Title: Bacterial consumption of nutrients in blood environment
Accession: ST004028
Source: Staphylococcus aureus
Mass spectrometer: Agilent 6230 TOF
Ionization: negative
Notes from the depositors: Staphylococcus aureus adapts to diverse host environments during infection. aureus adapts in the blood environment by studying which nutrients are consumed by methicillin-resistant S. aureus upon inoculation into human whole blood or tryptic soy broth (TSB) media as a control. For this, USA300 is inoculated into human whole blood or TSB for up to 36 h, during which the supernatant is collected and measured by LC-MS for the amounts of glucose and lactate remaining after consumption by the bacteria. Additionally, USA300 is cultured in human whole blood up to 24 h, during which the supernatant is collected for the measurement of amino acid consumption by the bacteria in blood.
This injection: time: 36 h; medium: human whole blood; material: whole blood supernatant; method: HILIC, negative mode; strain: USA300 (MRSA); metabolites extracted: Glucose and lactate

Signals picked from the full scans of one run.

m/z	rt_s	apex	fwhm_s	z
400.894	1128	6.9e3	38	-
265.945	1130	7.4e3	8	-
514.839	1130	6.7e3	8	-
336.923	1131	7.9e3	16	-
128.972	1132	1.5e4	18	-
352.915	1132	1.0e4	28	-
250.960	1132	7.3e3	17	-
498.833	1132	6.6e3	7	-
212.954	1133	1.4e4	16	-
214.027	1133	8.7e3	8	-
468.871	1133	6.8e3	15	-
551.866	1133	6.6e3	101	-
454.864	1134	9.9e3	6	-
1037.997	1134	8.7e3	18	-
582.850	1135	1.0e4	25	-
466.871	1135	8.3e3	94	-
90.139	1136	1.2e4	5	-
211.955	1137	1.1e4	12	-
322.919	1137	7.4e3	21	-
283.937	1137	6.2e3	9	-
568.855	1138	7.6e3	46	-
128.971	1139	1.3e4	10	-
252.923	1139	8.6e3	9	-
290.929	1140	1.1e4	12	-
534.865	1140	1.1e4	123	-
598.805	1140	6.9e3	15	-
498.838	1141	6.9e3	46	-
195.938	1142	1.1e4	88	-
336.923	1142	8.3e3	11	-
250.959	1142	6.9e3	10	-
137.006	1143	6.2e3	159	-
281.004	1144	1.5e4	15	-
354.922	1144	1.1e4	10	-
486.868	1144	1.1e4	72	-
148.951	1144	8.4e3	67	-
424.887	1145	1.0e4	62	-
257.941	1146	6.5e3	24	-
468.868	1147	7.8e3	35	-
440.873	1148	1.0e4	141	-
454.866	1149	1.1e4	131	-
